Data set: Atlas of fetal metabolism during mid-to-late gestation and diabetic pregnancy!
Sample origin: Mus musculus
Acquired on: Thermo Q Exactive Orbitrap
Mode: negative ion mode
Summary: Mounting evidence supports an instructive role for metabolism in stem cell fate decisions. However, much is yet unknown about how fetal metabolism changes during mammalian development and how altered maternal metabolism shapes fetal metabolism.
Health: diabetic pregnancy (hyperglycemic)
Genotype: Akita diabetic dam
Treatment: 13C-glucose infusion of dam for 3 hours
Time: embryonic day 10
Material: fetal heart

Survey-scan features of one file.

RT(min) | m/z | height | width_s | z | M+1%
19.37 | 506.7501 | 2.2e4 | 39 | - | -
19.37 | 509.7559 | 2.1e4 | 21 | - | -
19.43 | 708.6369 | 3.2e4 | 25 | - | -
19.43 | 670.6809 | 2.8e4 | 35 | - | -
19.43 | 456.7743 | 2.6e4 | 32 | 1 | 43
19.43 | 588.6967 | 1.9e4 | 28 | - | -
19.43 | 116.9636 | 1.9e4 | 25 | - | -
19.43 | 952.5104 | 1.7e4 | 18 | - | -
19.43 | 510.7868 | 1.3e4 | 28 | - | -
19.49 | 183.0282 | 7.2e4 | 14 | - | -
19.49 | 564.7176 | 6.2e4 | 28 | - | -
19.49 | 520.7272 | 3.1e4 | 36 | - | -
19.49 | 830.5748 | 2.7e4 | 25 | - | -
19.49 | 686.6546 | 2.4e4 | 28 | - | -
19.49 | 444.7783 | 2.1e4 | 28 | - | -
19.49 | 626.6906 | 1.9e4 | 28 | - | -
19.49 | 526.7608 | 1.8e4 | 25 | - | -
19.49 | 626.7173 | 1.7e4 | 25 | - | -
19.49 | 156.9379 | 1.6e4 | 61 | - | -
19.49 | 465.7614 | 1.6e4 | 18 | - | -
19.49 | 125.9581 | 1.6e4 | 28 | - | -
19.49 | 846.5472 | 1.6e4 | 21 | - | -
19.49 | 770.6362 | 1.4e4 | 18 | - | -
19.49 | 832.5724 | 1.3e4 | 21 | - | -
19.49 | 517.7423 | 1.3e4 | 25 | - | -
19.55 | 442.7802 | 6.4e4 | 32 | - | -
19.55 | 586.6989 | 5.6e4 | 32 | - | -
19.55 | 414.7639 | 4.5e4 | 25 | - | -
19.55 | 580.6915 | 3.7e4 | 25 | - | -
19.55 | 400.7880 | 3.4e4 | 28 | - | -
19.55 | 542.7350 | 2.8e4 | 21 | - | -
19.55 | 648.6992 | 2.7e4 | 28 | - | -
19.55 | 374.7717 | 2.6e4 | 21 | - | -
19.55 | 338.8135 | 2.2e4 | 25 | - | -
19.55 | 664.6734 | 2.0e4 | 21 | - | -
19.55 | 808.5905 | 1.8e4 | 18 | - | -
19.55 | 582.6891 | 1.7e4 | 14 | - | -
19.55 | 202.9164 | 1.6e4 | 57 | - | -
19.55 | 604.6709 | 1.4e4 | 14 | - | -
19.55 | 416.7619 | 1.4e4 | 21 | - | -
19.55 | 628.6885 | 1.3e4 | 25 | - | -
19.61 | 358.7978 | 1.5e5 | 28 | - | -
19.61 | 398.7899 | 1.1e5 | 32 | - | -
19.61 | 480.7352 | 1.0e5 | 25 | - | -
19.61 | 336.8159 | 8.2e4 | 28 | - | -
19.61 | 420.7982 | 7.3e4 | 28 | - | -
19.61 | 292.8264 | 4.3e4 | 25 | - | -
19.61 | 360.7957 | 4.1e4 | 28 | - | -
19.61 | 458.7542 | 3.7e4 | 25 | - | -
19.61 | 482.7330 | 3.5e4 | 28 | - | -
19.61 | 496.7090 | 3.3e4 | 21 | - | -
19.61 | 602.6728 | 3.3e4 | 25 | - | -
19.61 | 504.7800 | 2.9e4 | 45 | - | -
19.61 | 520.7532 | 2.6e4 | 25 | - | -
19.61 | 436.7717 | 2.5e4 | 21 | - | -
19.61 | 166.0497 | 2.5e4 | 52 | - | -
19.61 | 194.9474 | 2.4e4 | 49 | - | -
19.61 | 566.7156 | 2.3e4 | 28 | - | -
19.61 | 232.9039 | 2.3e4 | 32 | - | -
19.61 | 422.7959 | 2.1e4 | 25 | - | -
19.61 | 460.7523 | 1.7e4 | 14 | - | -
19.61 | 702.6274 | 1.6e4 | 18 | - | -
19.61 | 522.7237 | 1.5e4 | 18 | - | -
19.61 | 642.6914 | 1.5e4 | 21 | - | -
19.61 | 724.6100 | 1.5e4 | 18 | - | -
19.61 | 502.7581 | 1.3e4 | 22 | - | -
19.67 | 182.9784 | 3.9e4 | 60 | - | -
19.67 | 161.9430 | 1.6e4 | 32 | - | -
19.67 | 117.9531 | 1.6e4 | 28 | - | -
19.73 | 182.9454 | 3.0e4 | 64 | - | -
19.73 | 266.0094 | 2.7e4 | 70 | - | -
19.73 | 380.8205 | 1.8e4 | 25 | - | -
19.73 | 254.8615 | 1.7e4 | 39 | - | -
19.79 | 182.9814 | 2.9e4 | 39 | - | -
19.79 | 378.7999 | 1.4e4 | 21 | - | -
19.79 | 222.0195 | 1.4e4 | 46 | - | -
19.79 | 420.8131 | 1.4e4 | 25 | - | -
19.84 | 172.9155 | 4.5e4 | 74 | - | -
19.84 | 298.8754 | 3.7e4 | 32 | - | -
19.84 | 184.9512 | 2.8e4 | 78 | - | -
19.84 | 256.8627 | 2.7e4 | 32 | - | -
19.84 | 364.8468 | 2.6e4 | 36 | - | -
19.84 | 296.8547 | 2.4e4 | 25 | - | -
19.84 | 320.8328 | 1.8e4 | 21 | - | -
19.84 | 486.7844 | 1.7e4 | 29 | - | -
19.84 | 409.9288 | 1.6e4 | 32 | - | -
19.84 | 178.9017 | 1.5e4 | 221 | - | -
19.84 | 466.7870 | 1.5e4 | 25 | - | -
19.84 | 324.8545 | 1.3e4 | 21 | - | -
19.84 | 484.7648 | 1.3e4 | 25 | - | -
19.84 | 278.8765 | 1.3e4 | 21 | - | -
19.84 | 190.8902 | 1.2e4 | 25 | - | -
19.91 | 216.9297 | 5.8e4 | 43 | - | -
19.91 | 360.8247 | 2.4e4 | 29 | - | -
19.91 | 404.8389 | 2.2e4 | 36 | - | -
19.91 | 470.8106 | 2.0e4 | 29 | - | -
19.91 | 210.9247 | 1.9e4 | 50 | - | -
19.91 | 426.7940 | 1.8e4 | 32 | - | -
19.91 | 468.7901 | 1.6e4 | 22 | - | -
19.91 | 482.7611 | 1.5e4 | 25 | - | -
19.91 | 306.0016 | 1.4e4 | 39 | - | -
19.97 | 282.9016 | 6.2e4 | 39 | - | -
19.97 | 240.8886 | 4.6e4 | 54 | - | -
19.97 | 327.9834 | 3.3e4 | 47 | - | -
19.97 | 348.8732 | 3.3e4 | 43 | - | -
19.97 | 304.8591 | 2.0e4 | 57 | - | -
19.97 | 402.8184 | 1.8e4 | 32 | - | -
19.97 | 362.8267 | 1.8e4 | 32 | - | -
20.03 | 416.8400 | 1.2e5 | 36 | - | -
20.03 | 238.8875 | 4.3e4 | 47 | - | -
20.03 | 280.8809 | 3.2e4 | 57 | - | -
20.03 | 388.8654 | 3.2e4 | 43 | - | -
20.03 | 344.8508 | 3.1e4 | 57 | - | -
20.03 | 410.8213 | 3.0e4 | 54 | - | -
20.03 | 450.8138 | 2.1e4 | 50 | - | -
20.03 | 386.8451 | 2.1e4 | 57 | - | -
20.03 | 522.8033 | 2.0e4 | 54 | - | -
20.03 | 308.8807 | 1.9e4 | 57 | - | -
20.03 | 452.8159 | 1.8e4 | 39 | - | -
20.03 | 322.8939 | 1.7e4 | 57 | - | -
20.03 | 355.8707 | 1.6e4 | 57 | - | -
20.03 | 293.8972 | 1.3e4 | 39 | - | -
20.08 | 94.9914 | 4.8e5 | 67 | - | -
20.08 | 393.9548 | 2.5e4 | 50 | - | -
20.08 | 346.8526 | 2.4e4 | 54 | - | -
20.08 | 454.8372 | 2.0e4 | 57 | - | -
20.08 | 250.9181 | 1.6e4 | 121 | - | -
20.08 | 322.8695 | 1.3e4 | 57 | - | -
20.08 | 287.9912 | 1.3e4 | 47 | - | -
20.14 | 372.8764 | 1.3e4 | 36 | - | -
20.32 | 332.8996 | 4.2e4 | 100 | - | -
20.32 | 182.8949 | 3.1e4 | 57 | - | -
20.38 | 426.8526 | 1.4e4 | 124 | - | -
20.38 | 382.8622 | 1.4e4 | 121 | - | -
20.38 | 448.8339 | 1.4e4 | 142 | - | -
20.44 | 366.8861 | 1.9e4 | 103 | - | -
20.44 | 316.8914 | 1.9e4 | 180 | - | -
20.44 | 185.0264 | 1.7e4 | 177 | - | -
20.44 | 418.8639 | 1.5e4 | 106 | - | -
20.44 | 236.9325 | 1.3e4 | 152 | - | -
20.50 | 330.8790 | 2.6e4 | 89 | - | -
20.56 | 182.9349 | 8.2e4 | 121 | - | -
20.56 | 328.8775 | 6.5e4 | 166 | - | -
20.56 | 264.9071 | 5.0e4 | 117 | - | -
20.56 | 311.8893 | 1.8e4 | 71 | - | -
20.56 | 292.9071 | 1.5e4 | 121 | - | -
20.62 | 400.8659 | 1.9e5 | 46 | - | -
20.62 | 162.9589 | 1.7e5 | 103 | - | -
20.62 | 440.8584 | 5.1e4 | 36 | - | -
20.62 | 171.9587 | 4.8e4 | 107 | - | -
20.62 | 370.8708 | 2.8e4 | 89 | - | -
20.62 | 612.7934 | 2.5e4 | 36 | - | -
20.62 | 438.8626 | 2.0e4 | 78 | - | -
20.62 | 268.9234 | 1.4e4 | 82 | - | -
20.62 | 96.9866 | 1.4e4 | 128 | - | -
20.68 | 182.9924 | 5.1e4 | 64 | - | -
20.68 | 312.9004 | 3.4e4 | 166 | 1 | 25
20.68 | 146.9644 | 1.9e4 | 128 | - | -
20.68 | 352.8929 | 1.8e4 | 168 | - | -
20.74 | 200.9558 | 1.6e5 | 163 | - | -
20.74 | 266.9280 | 1.1e5 | 135 | - | -
20.74 | 183.0274 | 4.7e4 | 11 | - | -
20.74 | 288.8853 | 2.8e4 | 166 | - | -
20.80 | 300.9152 | 3.5e4 | 159 | - | -
20.80 | 182.9387 | 3.1e4 | 14 | - | -
20.80 | 260.8909 | 1.4e4 | 169 | - | -
20.86 | 408.8531 | 1.9e4 | 68 | - | -
20.92 | 294.9022 | 2.7e5 | 89 | - | -
20.92 | 334.8946 | 2.2e5 | 78 | - | -
20.92 | 206.9484 | 2.0e5 | 121 | - | -
20.92 | 312.9128 | 8.7e4 | 93 | - | -
20.92 | 272.9207 | 6.1e4 | 100 | - | -
20.92 | 372.8914 | 4.6e4 | 93 | - | -
20.92 | 347.8841 | 4.2e4 | 14 | - | -
20.92 | 506.8293 | 3.9e4 | 36 | - | -
20.92 | 306.9203 | 3.9e4 | 117 | - | -
20.92 | 394.8477 | 3.8e4 | 114 | - | -
20.92 | 367.8796 | 3.2e4 | 21 | - | -
20.92 | 434.8399 | 2.8e4 | 103 | - | -
20.92 | 291.8937 | 2.5e4 | 85 | - | -
20.92 | 277.9234 | 2.1e4 | 82 | - | -
20.92 | 123.9447 | 2.1e4 | 39 | - | -
20.92 | 436.8428 | 1.8e4 | 89 | - | -
20.92 | 344.8748 | 1.8e4 | 67 | - | -
20.92 | 103.9973 | 1.4e4 | 208 | - | -
20.92 | 240.9486 | 1.3e4 | 124 | - | -
20.92 | 143.9139 | 1.3e4 | 142 | - | -
20.92 | 229.9338 | 1.3e4 | 103 | - | -
20.98 | 183.0289 | 5.1e4 | 64 | - | -
20.98 | 184.9511 | 2.7e4 | 96 | - | -
21.03 | 224.9143 | 8.5e4 | 145 | - | -
21.03 | 160.9631 | 3.5e4 | 163 | - | -
21.03 | 280.8719 | 1.4e4 | 162 | - | -
21.10 | 158.9423 | 7.8e4 | 179 | - | -
21.10 | 234.9435 | 5.6e4 | 165 | - | -
21.16 | 258.9466 | 1.6e4 | 152 | - | -
21.21 | 260.9226 | 1.6e4 | 175 | - | -
21.21 | 342.8710 | 1.3e4 | 185 | - | -
21.27 | 246.9286 | 6.1e4 | 172 | - | -
21.33 | 262.9067 | 5.2e4 | 162 | - | -
21.39 | 182.9557 | 1.1e5 | 88 | - | -
21.39 | 184.9863 | 2.7e4 | 138 | - | -
21.39 | 136.9604 | 2.7e4 | 185 | - | -
21.39 | 231.9138 | 1.3e4 | 148 | - | -
21.45 | 178.9740 | 3.8e4 | 169 | - | -
21.45 | 258.8903 | 2.1e4 | 155 | - | -
21.45 | 208.9521 | 1.7e4 | 148 | - | -
21.51 | 134.9839 | 1.0e5 | 173 | - | -
21.51 | 118.9498 | 4.2e4 | 199 | - | -
21.51 | 78.9574 | 3.0e4 | 245 | - | -
21.51 | 196.9397 | 1.8e4 | 149 | - | -
21.51 | 234.9557 | 1.7e4 | 149 | - | -
21.51 | 346.8433 | 1.2e4 | 155 | - | -
21.56 | 306.8959 | 3.1e4 | 166 | - | -
21.63 | 120.9706 | 1.7e5 | 235 | - | -
21.63 | 366.8742 | 1.2e4 | 149 | - | -
21.74 | 182.9455 | 3.3e4 | 39 | - | -
21.74 | 194.9629 | 2.7e4 | 134 | - | -
21.74 | 276.9001 | 1.9e4 | 178 | - | -
21.74 | 191.0180 | 1.5e4 | 224 | - | -
21.86 | 182.9303 | 4.7e4 | 21 | - | -
21.86 | 182.9403 | 2.8e4 | 53 | - | -
21.92 | 254.9179 | 1.0e5 | 161 | - | -
21.92 | 182.8969 | 4.9e4 | 21 | - | -
21.92 | 192.9179 | 2.7e4 | 140 | - | -
21.92 | 245.9763 | 1.6e4 | 242 | - | -
21.92 | 252.9424 | 1.4e4 | 125 | - | -
21.92 | 198.9479 | 1.2e4 | 130 | - | -
21.98 | 300.9032 | 3.0e4 | 155 | - | -
21.98 | 232.9482 | 1.6e4 | 91 | - | -
21.98 | 166.0601 | 1.4e4 | 49 | - | -
21.98 | 296.8992 | 1.4e4 | 142 | - | -
21.98 | 127.0132 | 1.3e4 | 114 | - | -
22.03 | 172.9687 | 1.7e5 | 154 | - | -
22.03 | 194.9508 | 1.3e5 | 172 | - | -
22.03 | 168.9595 | 5.0e4 | 109 | - | -
22.03 | 176.9404 | 3.2e4 | 162 | - | -
22.03 | 296.8809 | 2.0e4 | 183 | - | -
22.03 | 198.9161 | 1.9e4 | 119 | - | -
22.03 | 118.0074 | 1.2e4 | 195 | - | -
22.03 | 274.9175 | 1.2e4 | 155 | - | -
22.10 | 234.9314 | 2.1e4 | 116 | - | -
22.10 | 152.9252 | 1.8e4 | 101 | - | -
22.10 | 96.9585 | 1.6e4 | 228 | - | -
22.10 | 158.9743 | 1.5e4 | 162 | - | -
22.10 | 188.9530 | 1.3e4 | 102 | - | -
22.21 | 156.9471 | 2.2e4 | 123 | - | -
22.21 | 234.9248 | 1.5e4 | 81 | - | -
22.27 | 154.9580 | 4.5e4 | 150 | - | -
22.27 | 288.0690 | 2.5e4 | 122 | - | -
22.27 | 152.9819 | 2.0e4 | 105 | - | -
22.27 | 268.9188 | 1.3e4 | 77 | - | -
22.33 | 176.9343 | 6.4e4 | 136 | - | -
22.33 | 154.9705 | 3.8e4 | 105 | - | -
22.33 | 294.9102 | 3.8e4 | 168 | - | -
22.33 | 254.9300 | 2.2e4 | 109 | - | -
22.39 | 250.9464 | 1.3e5 | 125 | - | -
22.39 | 183.0280 | 5.9e4 | 28 | - | -
22.39 | 354.0405 | 1.9e4 | 148 | - | -
22.39 | 192.9741 | 1.6e4 | 134 | - | -
22.39 | 251.9459 | 1.5e4 | 129 | - | -
22.45 | 182.9275 | 2.3e4 | 21 | - | -
22.45 | 182.9991 | 1.4e4 | 45 | - | -
22.56 | 134.9595 | 4.4e4 | 173 | - | -
22.56 | 182.9383 | 4.2e4 | 17 | - | -
22.56 | 256.8892 | 2.1e4 | 77 | - | -
22.56 | 148.9602 | 1.7e4 | 80 | - | -
22.62 | 156.9414 | 2.4e5 | 158 | - | -
22.62 | 90.9697 | 2.2e5 | 180 | - | -
22.62 | 140.9639 | 8.3e4 | 166 | 1 | 13
22.62 | 114.9499 | 4.9e4 | 172 | - | -
22.62 | 74.9922 | 3.9e4 | 183 | - | -
22.62 | 280.9040 | 2.3e4 | 84 | - | -
22.62 | 268.0699 | 2.3e4 | 83 | - | -
22.62 | 113.0339 | 2.0e4 | 122 | - | -
22.62 | 190.9174 | 1.6e4 | 80 | - | -
22.62 | 240.0210 | 1.3e4 | 77 | - | -
22.62 | 99.0183 | 1.3e4 | 168 | - | -
22.62 | 214.9323 | 1.2e4 | 102 | - | -
22.68 | 222.9135 | 1.6e5 | 165 | - | -
22.68 | 180.9566 | 8.1e4 | 166 | - | -
22.68 | 106.0394 | 7.2e4 | 87 | - | -
22.68 | 109.0390 | 5.8e4 | 83 | - | -
22.68 | 83.0235 | 4.3e4 | 83 | - | -
22.68 | 182.8954 | 4.2e4 | 38 | - | -
22.68 | 305.9927 | 3.2e4 | 91 | - | -
22.68 | 136.0499 | 2.9e4 | 83 | - | -
22.68 | 125.0339 | 2.3e4 | 116 | - | -
22.68 | 121.0390 | 2.2e4 | 200 | - | -
22.68 | 148.0499 | 2.0e4 | 83 | - | -
22.68 | 122.0342 | 1.8e4 | 105 | - | -
22.68 | 371.9637 | 1.8e4 | 122 | - | -
22.68 | 134.0343 | 1.7e4 | 102 | - | -
22.68 | 97.0391 | 1.6e4 | 168 | - | -
22.68 | 132.0550 | 1.6e4 | 97 | - | -
22.68 | 107.0234 | 1.5e4 | 80 | - | -
22.68 | 322.8606 | 1.5e4 | 105 | - | -
22.68 | 411.9564 | 1.4e4 | 69 | - | -
22.68 | 290.0157 | 1.4e4 | 87 | - | -
22.68 | 284.0473 | 1.4e4 | 91 | - | -
22.68 | 124.0499 | 1.4e4 | 84 | - | -
22.68 | 163.0605 | 1.3e4 | 182 | - | -
22.78 | 116.9268 | 2.4e5 | 30 | - | -
22.78 | 194.9043 | 9.1e4 | 26 | - | -
22.78 | 182.8980 | 5.7e4 | 47 | - | -
22.78 | 117.9270 | 2.3e4 | 30 | - | -
22.78 | 347.9859 | 1.7e4 | 65 | - | -
22.78 | 114.9324 | 1.4e4 | 20 | - | -
22.84 | 325.1826 | 2.3e5 | 23 | 1 | 17
22.84 | 297.1515 | 8.6e4 | 23 | 1 | 18
22.84 | 339.1981 | 8.5e4 | 23 | 1 | 20
22.84 | 376.8585 | 2.5e4 | 132 | - | -
22.84 | 311.2940 | 1.9e4 | 23 | - | -
22.84 | 167.0521 | 1.7e4 | 161 | - | -
22.84 | 336.8662 | 1.7e4 | 128 | - | -
22.90 | 311.1672 | 2.4e5 | 23 | 1 | 19
22.90 | 170.9952 | 2.1e5 | 40 | 1 | 4
22.90 | 172.9563 | 2.0e5 | 30 | - | -
22.90 | 235.1200 | 8.1e4 | 23 | 1 | 17
22.90 | 328.9234 | 7.2e4 | 33 | 1 | 14
22.90 | 314.8844 | 4.5e4 | 26 | - | -
22.90 | 292.1905 | 4.3e4 | 20 | - | -
22.90 | 354.8767 | 3.8e4 | 89 | - | -
22.90 | 318.9030 | 3.7e4 | 20 | - | -
22.90 | 184.9513 | 3.4e4 | 100 | - | -
22.90 | 308.0561 | 3.3e4 | 103 | - | -
22.90 | 406.9002 | 3.2e4 | 23 | - | -
22.90 | 139.0053 | 3.1e4 | 195 | - | -
22.90 | 221.1532 | 2.7e4 | 20 | - | -
22.90 | 207.0105 | 2.1e4 | 23 | - | -
22.90 | 307.9938 | 2.0e4 | 142 | - | -
22.90 | 361.2581 | 1.9e4 | 27 | - | -
22.90 | 428.8715 | 1.8e4 | 13 | - | -
22.90 | 299.2578 | 1.6e4 | 20 | - | -
22.90 | 276.1954 | 1.5e4 | 20 | - | -
22.90 | 148.9508 | 1.5e4 | 16 | - | -
22.95 | 490.8715 | 1.4e5 | 20 | - | -
22.95 | 492.8686 | 1.0e5 | 20 | - | -
22.95 | 189.1301 | 8.1e4 | 23 | - | -
22.95 | 488.8746 | 7.0e4 | 20 | - | -
22.95 | 494.8657 | 3.5e4 | 20 | - | -
22.95 | 226.1796 | 3.4e4 | 44 | - | -
22.95 | 316.9058 | 2.8e4 | 20 | - | -
22.95 | 173.9560 | 2.1e4 | 27 | - | -
22.95 | 236.1643 | 2.0e4 | 20 | - | -
22.95 | 430.8692 | 1.9e4 | 16 | - | -
22.95 | 143.9138 | 1.8e4 | 47 | - | -
22.95 | 248.1642 | 1.5e4 | 20 | - | -
22.95 | 237.1330 | 1.4e4 | 246 | - | -
22.95 | 235.1325 | 1.3e4 | 16 | - | -
22.95 | 91.0295 | 1.2e4 | 37 | - | -
23.00 | 235.1801 | 1.1e5 | 23 | 1 | 16
23.00 | 286.0120 | 3.0e4 | 100 | - | -
23.00 | 247.1803 | 3.0e4 | 20 | - | -
23.00 | 160.0749 | 2.4e4 | 17 | - | -
23.00 | 133.0641 | 2.2e4 | 23 | - | -
23.00 | 154.9455 | 2.1e4 | 33 | - | -
23.00 | 278.1860 | 1.9e4 | 13 | - | -
23.00 | 444.1962 | 1.4e4 | 30 | - | -
23.00 | 195.1013 | 1.4e4 | 23 | - | -
23.00 | 174.9528 | 1.3e4 | 40 | - | -
23.06 | 114.9345 | 4.7e4 | 27 | - | -
23.06 | 248.9718 | 3.7e4 | 16 | - | -
23.06 | 123.9004 | 3.1e4 | 27 | - | -
23.06 | 167.1173 | 2.8e4 | 27 | - | -
23.06 | 233.1896 | 2.7e4 | 17 | - | -
23.06 | 105.9343 | 2.4e4 | 37 | - | -
23.06 | 336.3255 | 2.3e4 | 23 | - | -
23.06 | 158.9100 | 2.3e4 | 20 | - | -
23.06 | 160.9098 | 2.2e4 | 20 | - | -
23.06 | 329.2865 | 1.5e4 | 27 | - | -
23.06 | 632.1694 | 1.4e4 | 66 | - | -
23.12 | 163.1110 | 3.0e4 | 13 | - | -
23.17 | 294.9022 | 1.1e5 | 38 | - | -
23.17 | 334.8945 | 8.6e4 | 32 | - | -
23.17 | 182.9924 | 6.4e4 | 62 | - | -
23.17 | 112.9593 | 6.3e4 | 255 | - | -
23.17 | 400.8659 | 5.2e4 | 25 | - | -
23.17 | 312.9128 | 4.2e4 | 35 | - | -
23.17 | 350.8683 | 2.8e4 | 21 | - | -
23.17 | 101.9792 | 1.9e4 | 52 | - | -
23.17 | 416.8401 | 1.8e4 | 25 | - | -
23.17 | 121.0642 | 1.4e4 | 123 | - | -
23.17 | 440.8582 | 1.4e4 | 14 | - | -
23.23 | 182.9373 | 7.4e4 | 31 | - | -
23.23 | 120.0437 | 2.6e4 | 35 | - | -
23.23 | 167.0520 | 1.8e4 | 38 | - | -
23.23 | 330.8931 | 1.7e4 | 82 | - | -
23.23 | 277.9232 | 1.4e4 | 42 | - | -
23.23 | 505.9885 | 1.2e4 | 73 | - | -
23.29 | 182.9539 | 1.2e5 | 69 | - | -
23.29 | 146.9643 | 2.0e4 | 36 | - | -
23.29 | 91.0294 | 1.4e4 | 43 | - | -
23.35 | 182.9453 | 3.3e4 | 66 | - | -
23.35 | 182.9810 | 2.8e4 | 25 | - | -
23.35 | 290.9009 | 2.7e4 | 118 | - | -
23.35 | 483.9444 | 1.2e4 | 55 | - | -
23.41 | 137.9388 | 2.9e5 | 32 | - | -
23.41 | 182.9543 | 1.2e5 | 101 | - | -
23.41 | 182.8958 | 5.3e4 | 25 | - | -
